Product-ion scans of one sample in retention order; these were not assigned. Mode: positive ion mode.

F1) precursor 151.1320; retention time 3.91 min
65.9152 | 45
110.0047 | 49
110.9775 | 89
115.0543 | 96
120.0831 | 100
132.0063 | 97
134.0965 | 352
135.1040 | 999
136.1074 | 70
136.1348 | 49
137.1048 | 84
146.0260 | 61
149.0597 | 86
151.1307 | 279

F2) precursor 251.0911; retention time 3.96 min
74.9602 | 105
91.0515 | 101
101.0341 | 87
114.9134 | 117
131.0036 | 81
134.9785 | 91
135.1150 | 131
143.9698 | 136
162.9770 | 129
164.0994 | 65
165.0875 | 93
182.9900 | 89
184.9551 | 93
187.1349 | 136
194.0335 | 73
198.9292 | 105
203.1023 | 81
204.9586 | 113
209.0848 | 113
214.9995 | 99
220.1159 | 65
223.9651 | 91
226.0578 | 81
234.1146 | 111
241.0409 | 103
249.1102 | 178
251.0875 | 999

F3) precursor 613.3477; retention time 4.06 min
130.0690 | 78
177.0093 | 103
189.0482 | 132
229.0539 | 89
247.9366 | 82
286.8352 | 91
302.1410 | 89
327.1472 | 93
331.0790 | 80
332.0973 | 78
335.2237 | 115
370.9901 | 115
371.9221 | 72
374.9796 | 72
391.0765 | 91
391.1159 | 103
400.9815 | 76
430.8984 | 109
443.0249 | 87
448.9720 | 107
475.0636 | 80
494.8901 | 101
515.3749 | 134
523.8536 | 119
545.0256 | 89
558.0184 | 87
565.1540 | 82
613.3394 | 999

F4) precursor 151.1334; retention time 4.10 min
107.0689 | 54
118.0666 | 81
118.9744 | 74
119.0699 | 92
120.0808 | 231
120.0993 | 80
121.9889 | 57
128.0208 | 52
128.9615 | 50
132.0078 | 87
132.1747 | 74
134.0962 | 439
135.1039 | 999
136.1076 | 123
137.9052 | 62
138.0925 | 79
143.9937 | 32
151.1318 | 377

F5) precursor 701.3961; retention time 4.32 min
164.9239 | 83
236.9642 | 77
247.9333 | 95
267.1146 | 101
271.8944 | 73
326.9600 | 109
380.1187 | 73
386.1841 | 105
409.9377 | 83
420.8486 | 115
441.3215 | 91
460.9765 | 81
483.9011 | 120
492.8290 | 75
526.9554 | 79
528.8851 | 124
569.9852 | 113
581.1479 | 89
581.3975 | 156
600.9311 | 77
601.5557 | 77
621.6705 | 79
622.0051 | 122
627.3850 | 87
627.6359 | 79
644.0027 | 999
644.9937 | 91
652.2772 | 132

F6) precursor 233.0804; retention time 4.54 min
91.0553 | 91
96.9964 | 105
97.1003 | 90
98.9881 | 58
113.9703 | 66
140.0167 | 69
141.9876 | 72
144.9577 | 75
150.9390 | 57
152.0511 | 77
161.9978 | 108
171.1123 | 68
173.1384 | 57
180.0780 | 80
189.0468 | 80
189.9523 | 61
193.9975 | 57
205.0840 | 46
209.9952 | 71
212.0072 | 64
215.1275 | 130
216.1245 | 79
223.0041 | 53
230.0308 | 82
231.0038 | 53
231.0976 | 47
233.0787 | 999

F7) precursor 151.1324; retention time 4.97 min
107.0774 | 51
108.0770 | 45
115.0544 | 35
118.0645 | 43
118.9875 | 39
120.0799 | 93
121.0851 | 33
122.0638 | 44
128.0209 | 91
132.0025 | 49
134.0957 | 232
135.1040 | 999
136.0466 | 31
136.0620 | 21
136.1086 | 221
137.1144 | 36
148.1113 | 51
151.1312 | 322

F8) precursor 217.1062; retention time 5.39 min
101.9524 | 77
103.0526 | 112
152.9925 | 123
154.9384 | 88
155.9334 | 97
174.9843 | 88
193.0009 | 81
195.0106 | 93
195.1329 | 104
198.1889 | 95
201.0796 | 111
215.1105 | 63
217.1034 | 999

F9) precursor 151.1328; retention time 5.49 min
109.0509 | 44
110.0090 | 37
110.9730 | 40
112.0051 | 34
117.0654 | 47
118.0645 | 36
119.0722 | 37
120.0795 | 89
121.0807 | 42
132.0019 | 80
134.0959 | 320
135.0503 | 30
135.1036 | 999
136.1067 | 93
140.0309 | 36
149.1473 | 27
151.1305 | 163

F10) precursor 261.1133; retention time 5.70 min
131.0003 | 810
138.9895 | 486
140.9131 | 540
141.9568 | 540
150.0309 | 553
150.1260 | 688
154.9261 | 661
169.0128 | 742
171.0760 | 486
174.9844 | 985
175.0265 | 634
184.9580 | 891
185.0067 | 796
187.1105 | 999
189.9634 | 459
192.9595 | 715
194.9356 | 553
195.1469 | 634
201.0571 | 594
207.0382 | 850
216.0164 | 661
216.9974 | 958
222.1017 | 796
228.0011 | 782
229.7866 | 459
232.1063 | 769
233.1566 | 445
237.0778 | 526

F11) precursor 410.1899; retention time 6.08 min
91.0573 | 138
104.0571 | 152
119.0744 | 129
119.0940 | 185
120.0821 | 182
139.0530 | 138
160.0790 | 191
215.9668 | 136
227.0526 | 127
234.0936 | 120
251.1196 | 999
252.1184 | 150
253.1232 | 148
255.9890 | 152
256.9611 | 118
271.1078 | 131
286.9097 | 189
298.9396 | 125
300.0210 | 145
319.1220 | 157
323.3539 | 129
341.2486 | 157
353.0807 | 148
361.2619 | 129
363.0222 | 185
372.2335 | 155
380.7947 | 122
410.1858 | 217

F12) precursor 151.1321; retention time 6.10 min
94.0787 | 45
107.0834 | 40
112.1358 | 64
118.0710 | 20
120.0828 | 140
122.0983 | 80
124.0197 | 43
124.9923 | 39
128.0231 | 40
131.0060 | 48
132.0810 | 26
134.0959 | 366
135.1041 | 999
136.1061 | 133
137.0047 | 34
151.1316 | 383

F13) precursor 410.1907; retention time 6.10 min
105.0682 | 240
106.0746 | 67
134.0577 | 63
160.0771 | 201
180.9311 | 71
191.0677 | 57
221.1102 | 101
222.1107 | 60
231.9699 | 65
248.0997 | 62
249.1024 | 67
250.9700 | 63
251.1167 | 999
252.1216 | 305
253.1280 | 71
262.0069 | 73
271.1273 | 67
280.9272 | 57
314.1020 | 71
319.0025 | 60
345.9112 | 58
360.4104 | 65
367.9339 | 62
369.0265 | 63
371.2319 | 69
374.1403 | 79
386.0672 | 69
393.3431 | 66

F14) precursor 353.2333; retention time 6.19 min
149.0939 | 82
160.1264 | 92
195.9874 | 100
206.1143 | 116
214.9792 | 100
220.0127 | 98
228.9547 | 82
233.9930 | 105
234.0935 | 85
235.0841 | 91
242.9140 | 107
250.9290 | 80
261.0703 | 82
271.1699 | 92
285.0148 | 92
291.9781 | 117
292.9038 | 108
297.9699 | 101
310.9286 | 82
312.8933 | 85
313.1011 | 100
313.3159 | 100
328.9931 | 105
336.2267 | 89
341.2337 | 80
341.9657 | 82
346.9928 | 100
353.2287 | 999

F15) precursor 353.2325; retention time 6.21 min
131.0013 | 79
131.0902 | 86
132.0444 | 82
165.0288 | 64
177.1179 | 64
185.8685 | 58
207.9957 | 85
211.1476 | 91
223.0904 | 68
225.9352 | 54
231.1249 | 60
233.9686 | 81
234.9559 | 78
239.1107 | 85
243.9324 | 64
251.9450 | 62
278.2184 | 72
293.0161 | 64
300.9764 | 58
311.2268 | 67
313.0798 | 60
313.1362 | 60
329.9936 | 105
335.0052 | 54
351.0416 | 84
351.1385 | 58
351.2142 | 74
353.2280 | 999

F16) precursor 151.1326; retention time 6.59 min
93.0680 | 28
95.0735 | 25
103.0526 | 30
105.0570 | 48
106.0655 | 24
107.0752 | 24
110.9755 | 28
115.0523 | 20
117.0698 | 26
118.0603 | 27
120.0811 | 106
121.0900 | 30
122.0964 | 51
128.9843 | 25
132.0079 | 25
134.0959 | 461
134.9387 | 28
135.1039 | 999
135.1313 | 21
136.1087 | 141
137.0024 | 25
137.1003 | 29
149.1163 | 33
151.1317 | 216

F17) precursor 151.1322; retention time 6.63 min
91.0534 | 29
93.0737 | 43
105.0603 | 49
107.0730 | 33
108.0762 | 45
113.9597 | 49
114.9690 | 43
117.0611 | 43
118.0634 | 36
120.0791 | 60
121.0878 | 52
131.0423 | 51
131.9986 | 41
132.1015 | 55
133.0939 | 58
133.9493 | 42
134.0963 | 403
134.8977 | 33
135.1043 | 999
136.1060 | 250
137.0443 | 33
137.1095 | 32
139.0083 | 40
148.1064 | 42
151.1304 | 495

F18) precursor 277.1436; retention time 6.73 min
101.9525 | 100
137.1376 | 92
158.0555 | 104
167.9176 | 125
179.0674 | 102
192.1366 | 76
193.9755 | 114
194.9310 | 127
194.9774 | 123
197.0504 | 143
202.0941 | 141
211.9958 | 123
220.0984 | 145
231.0554 | 108
232.0760 | 82
234.9347 | 121
235.1544 | 74
245.9165 | 74
246.9882 | 139
248.9814 | 143
254.0598 | 78
256.0590 | 104
263.9983 | 137
270.9570 | 76
271.7700 | 78
273.9364 | 88
275.1994 | 108
277.1406 | 999

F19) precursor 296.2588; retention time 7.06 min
152.0758 | 42
153.1649 | 34
158.9299 | 31
160.9712 | 36
171.0942 | 40
176.1975 | 35
199.0950 | 38
203.0911 | 47
209.0447 | 46
209.1109 | 35
213.1332 | 59
216.1480 | 48
223.2035 | 48
225.0209 | 63
238.8708 | 49
243.2088 | 31
250.0754 | 43
252.9570 | 33
253.1564 | 53
255.2634 | 31
257.2571 | 40
258.2514 | 48
266.2536 | 52
271.0519 | 39
275.0244 | 67
277.2169 | 145
282.0458 | 78
296.2559 | 999

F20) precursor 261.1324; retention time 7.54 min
97.9908 | 56
110.9797 | 42
128.9571 | 143
131.0060 | 101
132.0033 | 92
133.0342 | 87
134.9463 | 105
136.0838 | 98
146.9945 | 92
152.0046 | 70
160.9182 | 45
164.9905 | 82
171.9439 | 117
174.1272 | 70
186.9282 | 58
194.9329 | 56
208.0992 | 47
210.2146 | 73
219.1340 | 101
219.9035 | 58
222.1864 | 91
234.0752 | 105
238.9139 | 44
240.9021 | 59
251.1245 | 54
259.1093 | 45
259.1509 | 80
261.1318 | 999

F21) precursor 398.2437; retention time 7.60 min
133.9724 | 114
154.9434 | 132
184.0740 | 94
212.9095 | 109
244.9157 | 143
256.9641 | 134
259.9428 | 105
263.9594 | 140
270.1156 | 94
270.9143 | 134
282.1126 | 116
323.9624 | 107
332.9250 | 98
334.0989 | 152
345.0123 | 127
349.2765 | 100
354.9828 | 129
356.8300 | 134
356.9842 | 143
360.0402 | 136
365.1790 | 123
368.0026 | 107
368.9844 | 109
376.9479 | 134
377.1221 | 118
378.0034 | 107
396.1385 | 116
398.2423 | 999

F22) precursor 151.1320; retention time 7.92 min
106.0623 | 30
117.0698 | 21
120.0800 | 75
131.0743 | 21
134.0968 | 326
135.1047 | 999
136.1088 | 79
148.1105 | 22
151.1292 | 154

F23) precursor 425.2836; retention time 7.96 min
109.0966 | 107
179.9740 | 74
204.8904 | 66
211.1997 | 64
217.1528 | 125
225.1224 | 63
229.2228 | 78
250.9384 | 79
284.6857 | 71
285.2420 | 999
287.3075 | 68
293.1355 | 85
293.2445 | 122
295.1972 | 73
348.0093 | 86
351.8700 | 73
359.2401 | 103
361.9573 | 69
364.4150 | 107
365.8144 | 105
384.0169 | 68
386.9044 | 69
395.2083 | 100
408.2395 | 95
423.1998 | 74
423.2735 | 135
423.3104 | 56
423.3575 | 103

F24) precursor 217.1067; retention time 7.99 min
100.9862 | 124
104.0551 | 122
124.9901 | 88
128.9820 | 134
132.0033 | 106
134.0485 | 94
141.0738 | 82
146.9945 | 124
163.1500 | 98
174.9870 | 92
179.9660 | 60
192.9817 | 106
193.0038 | 90
207.0784 | 136
217.1048 | 999

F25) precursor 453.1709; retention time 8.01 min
119.0810 | 132
167.0728 | 117
184.9391 | 139
191.9960 | 102
193.9969 | 100
196.9583 | 102
226.1898 | 113
227.1516 | 124
227.2146 | 111
254.1011 | 79
280.0341 | 117
282.0392 | 94
287.8882 | 87
300.0348 | 109
321.9776 | 115
359.2478 | 145
359.9423 | 143
360.8074 | 92
385.9305 | 122
386.8929 | 128
394.8683 | 83
395.6873 | 130
395.7903 | 115
402.4898 | 184
409.1932 | 79
434.0443 | 85
435.0898 | 81
453.1651 | 999

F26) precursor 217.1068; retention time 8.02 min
116.0642 | 119
122.0309 | 144
127.1106 | 131
128.9820 | 102
154.9509 | 117
174.9871 | 115
178.9983 | 104
191.1118 | 123
204.1647 | 51
211.9959 | 64
217.1037 | 999

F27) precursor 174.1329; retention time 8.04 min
90.9054 | 67
98.9625 | 112
118.0667 | 69
125.0747 | 61
132.0035 | 110
132.0913 | 78
137.9568 | 76
150.0106 | 143
158.9575 | 55
165.0238 | 90
174.1303 | 999

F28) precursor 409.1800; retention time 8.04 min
98.0756 | 90
158.9224 | 102
169.9738 | 188
180.9579 | 90
184.0659 | 89
194.0043 | 159
212.0174 | 324
213.8952 | 89
214.0110 | 97
222.0092 | 150
222.9538 | 116
224.0011 | 94
236.0537 | 338
238.0544 | 205
247.9901 | 121
254.0581 | 374
255.0727 | 90
256.0596 | 237
264.9433 | 97
265.1701 | 99
268.9558 | 102
289.0711 | 128
327.1656 | 121
391.0612 | 99
405.0090 | 96
405.9267 | 108
406.2917 | 96
409.1756 | 999

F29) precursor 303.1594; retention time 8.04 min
106.0910 | 259
131.0857 | 162
154.9980 | 235
170.1142 | 291
174.1404 | 222
175.0739 | 222
177.9480 | 194
184.1172 | 186
190.9247 | 247
203.0969 | 174
204.1533 | 226
218.9160 | 154
223.1292 | 198
225.1344 | 222
227.8810 | 150
236.9308 | 190
252.0905 | 239
254.9487 | 263
260.2863 | 239
264.0080 | 198
273.0412 | 202
280.9206 | 283
284.2936 | 235
286.9062 | 194
287.1220 | 166
298.9051 | 170
301.1700 | 166
303.1565 | 999

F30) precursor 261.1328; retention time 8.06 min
101.9484 | 162
143.9747 | 125
170.0597 | 93
179.9660 | 69
181.0837 | 99
184.9472 | 107
184.9851 | 87
187.9554 | 77
197.9677 | 103
199.9242 | 89
202.8955 | 101
203.1416 | 111
212.9386 | 59
215.0347 | 75
216.9534 | 127
222.1967 | 127
223.0905 | 95
227.1514 | 95
227.2054 | 83
228.0612 | 45
236.9706 | 121
239.0215 | 101
244.9686 | 97
246.9600 | 105
259.1637 | 119
259.2854 | 89
261.1318 | 999

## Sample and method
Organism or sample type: Fusobacterium nucleatum
Acquired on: maXis
Sample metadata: material: biofilm extract
Project: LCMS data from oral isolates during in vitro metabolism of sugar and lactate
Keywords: oral bacteria
MassIVE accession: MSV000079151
